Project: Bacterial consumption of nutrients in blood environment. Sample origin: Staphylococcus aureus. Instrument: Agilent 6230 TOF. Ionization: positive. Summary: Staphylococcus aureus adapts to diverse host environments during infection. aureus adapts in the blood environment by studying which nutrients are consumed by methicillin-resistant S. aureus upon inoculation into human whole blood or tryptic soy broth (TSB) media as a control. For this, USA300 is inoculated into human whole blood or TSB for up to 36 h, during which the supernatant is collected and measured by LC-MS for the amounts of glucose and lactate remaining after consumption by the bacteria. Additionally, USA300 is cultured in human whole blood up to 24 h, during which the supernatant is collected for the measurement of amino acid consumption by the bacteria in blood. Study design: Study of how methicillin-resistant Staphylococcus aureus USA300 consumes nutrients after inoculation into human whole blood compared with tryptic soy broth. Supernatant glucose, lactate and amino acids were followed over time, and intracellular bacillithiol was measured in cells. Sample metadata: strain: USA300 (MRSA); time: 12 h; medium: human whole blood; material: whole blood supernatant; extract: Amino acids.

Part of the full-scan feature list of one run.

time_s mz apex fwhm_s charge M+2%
177 136.119 7.6e3 12 - -
177 193.154 6.9e3 8 - -
178 305.162 1.9e4 14 - -
178 336.321 1.3e4 187 - -
178 385.347 1.1e4 95 - -
178 297.290 1.0e4 120 - -
178 548.267 9.9e3 9 - -
178 230.179 7.7e3 22 - -
178 231.123 7.2e3 10 - -
178 452.377 7.1e3 10 - -
179 504.313 2.7e4 11 1 -
179 164.088 2.0e4 22 - -
179 259.218 1.9e4 6 - -
179 501.199 1.6e4 17 - -
179 524.278 1.2e4 12 - -
179 145.021 1.1e4 27 - -
179 523.186 1.0e4 15 - -
179 518.345 9.7e3 26 - -
179 226.121 7.4e3 8 - -
179 563.236 7.1e3 6 - -
180 207.115 2.5e4 10 - -
180 540.324 1.2e4 129 - -
180 1085.469 1.0e4 1015 - -
180 539.351 9.0e3 45 - -
180 838.350 8.4e3 248 - -
181 542.234 7.4e3 41 - -
183 538.339 2.1e4 17 - -
183 538.390 1.5e4 17 - -
183 265.100 9.7e3 10 - -
183 176.143 9.2e3 173 - -
184 243.116 1.9e4 7 - -
184 485.266 1.7e4 200 - -
184 391.212 1.6e4 19 - -
184 666.688 9.5e3 106 - -
184 501.277 7.1e3 8 - -
185 382.276 1.2e4 21 - -
185 144.120 8.0e3 15 - -
186 355.145 1.7e4 4 - -
186 455.123 8.0e3 10 - -
187 500.280 2.1e4 13 - -
187 377.187 1.1e4 18 - -
187 330.211 8.1e3 12 - -
188 206.052 2.5e4 36 - -
188 190.098 1.3e4 20 - -
189 476.294 2.2e4 5 1 -
189 355.134 1.6e4 14 - -
189 499.085 1.2e4 14 - -
189 289.148 1.0e4 10 - -
189 596.277 7.8e3 81 - -
189 497.280 6.7e3 14 - -
190 237.092 1.6e4 28 - -
190 556.280 1.1e4 203 - -
190 644.548 8.2e3 39 - -
190 296.144 8.1e3 30 - -
190 437.252 7.7e3 7 - -
190 151.096 7.0e3 28 - -
191 538.365 1.9e4 15 - -
191 432.287 9.6e3 29 - -
192 178.058 1.4e4 31 - -
192 518.349 9.2e3 38 - -
194 259.110 1.6e4 21 - -
194 589.466 1.2e4 70 - -
194 157.135 8.7e3 45 - -
194 524.376 8.5e3 6 - -
194 636.426 6.8e3 85 - -
195 365.165 1.2e4 21 - -
195 360.888 1.2e4 48 - -
196 439.379 7.8e3 8 - -
196 480.846 7.3e3 41 - -
196 356.295 7.0e3 9 - -
197 133.127 2.7e4 49 - -
197 380.340 1.8e4 186 - -
197 369.246 9.2e3 11 - -
197 458.864 7.6e3 25 - -
197 293.180 7.5e3 16 - -
197 193.155 7.1e3 8 - -
197 240.928 6.7e3 43 - -
198 483.282 1.4e4 88 - -
198 244.192 1.1e4 44 - -
198 402.239 9.1e3 4 - -
198 230.184 8.4e3 4 - -
198 341.262 8.3e3 5 - -
199 381.253 1.3e4 9 - -
199 295.204 9.1e3 15 - -
199 165.144 8.8e3 53 - -
199 208.121 6.8e3 8 - -
200 223.094 8.0e3 7 - -
200 563.240 6.7e3 14 - -
201 547.253 3.4e4 17 1 -
201 402.243 8.4e3 4 - -
201 248.141 6.9e3 10 - -
202 448.259 1.9e4 626 - -
202 369.263 9.5e3 10 - -
202 667.214 8.0e3 12 - -
202 223.147 8.0e3 10 - -
202 296.144 7.6e3 14 - -
202 406.386 7.2e3 52 - -
203 305.167 1.7e4 118 - -
203 457.351 1.5e4 181 - -
203 399.191 9.2e3 10 - -
203 136.123 7.7e3 42 - -
204 197.117 1.3e4 38 - -
204 415.302 6.7e3 64 - -
205 318.192 2.7e4 15 - -
205 374.254 1.1e4 9 - -
206 245.100 3.1e4 10 - -
206 135.118 1.2e4 116 - -
207 426.215 2.4e4 120 - -
207 440.243 2.3e4 148 - -
207 243.115 1.6e4 9 - -
207 319.231 1.0e4 6 - -
207 174.148 8.5e3 29 - -
207 283.059 8.2e3 7 - -
208 267.083 2.4e4 11 - -
208 382.276 1.7e4 14 - -
209 246.126 1.0e4 9 - -
209 189.206 9.1e3 155 - -
210 450.338 8.5e3 19 - -
210 341.264 8.5e3 9 - -
212 881.363 1.4e4 181 1 -
212 453.215 1.3e4 218 - -
212 395.360 1.1e4 198 - -
212 365.151 9.0e3 9 - -
212 441.247 7.6e3 23 - -
212 151.104 7.3e3 6 - -
212 352.224 7.0e3 16 - -
213 422.231 2.3e4 148 - -
213 386.174 9.9e3 20 - -
214 499.085 1.3e4 16 - -
214 432.286 8.3e3 39 - -
214 485.069 7.2e3 17 - -
215 355.137 1.5e4 9 - -
215 273.172 1.4e4 124 - -
215 501.377 9.4e3 126 - -
215 280.166 9.1e3 15 - -
215 672.201 6.9e3 42 - -
216 339.207 9.6e3 74 - -
217 429.323 2.1e4 192 - -
217 401.339 1.4e4 11 - -
217 481.275 8.0e3 25 - -
218 629.297 1.2e4 194 - -
218 229.144 1.0e4 25 - -
218 125.084 7.8e3 16 - -
218 355.228 6.8e3 14 - -
219 413.316 1.4e4 28 - -
219 458.378 1.0e4 22 - -
220 162.144 1.8e4 16 - -
220 206.108 1.0e4 9 - -
220 183.086 1.0e4 13 - -
220 356.290 9.6e3 37 - -
220 314.307 9.2e3 21 - -
221 218.154 1.1e4 19 - -
221 619.440 9.1e3 144 - -
221 427.220 8.1e3 7 - -
222 881.343 1.4e4 14 - -
222 575.415 1.2e4 108 - -
222 925.398 9.4e3 335 1 -
222 244.197 7.2e3 7 - -
223 385.296 1.8e4 96 - -
223 468.391 1.1e4 199 - -
223 142.949 9.9e3 93 - -
223 229.146 9.8e3 65 - -
223 262.910 8.8e3 57 - -
224 444.341 1.5e4 194 - -
224 279.215 1.3e4 135 - -
224 399.249 1.3e4 7 - -
224 399.191 1.2e4 20 - -
224 369.269 1.1e4 19 - -
224 319.239 1.1e4 14 - -
224 450.343 9.8e3 11 - -
224 172.042 9.0e3 9 - -
224 223.146 8.6e3 7 - -
225 165.109 1.2e4 8 - -
225 57.069 1.1e4 171 - -
225 195.123 1.0e4 148 - -
225 554.380 9.1e3 78 - -
225 280.144 8.2e3 26 - -
225 546.403 7.8e3 150 - -
225 165.143 7.5e3 12 - -
225 137.069 6.7e3 5 - -
226 96.044 3.8e4 11 - -
226 487.363 2.4e4 198 1 -
226 540.444 8.5e3 155 - -
226 125.080 8.3e3 11 - -
226 556.442 7.9e3 180 - -
226 331.212 7.2e3 70 - -
226 882.350 6.9e3 14 - -
227 194.052 1.6e4 29 - -
227 408.337 1.0e4 39 - -
227 430.323 7.8e3 168 - -
227 260.170 7.1e3 43 - -
228 217.106 3.1e4 157 - -
228 413.310 1.3e4 13 - -
228 165.112 1.2e4 76 - -
228 385.163 1.2e4 180 - -
228 490.227 1.0e4 95 - -
228 365.171 8.3e3 26 - -
228 425.214 7.4e3 37 - -
229 355.285 2.9e4 145 - -
229 318.192 2.8e4 14 - -
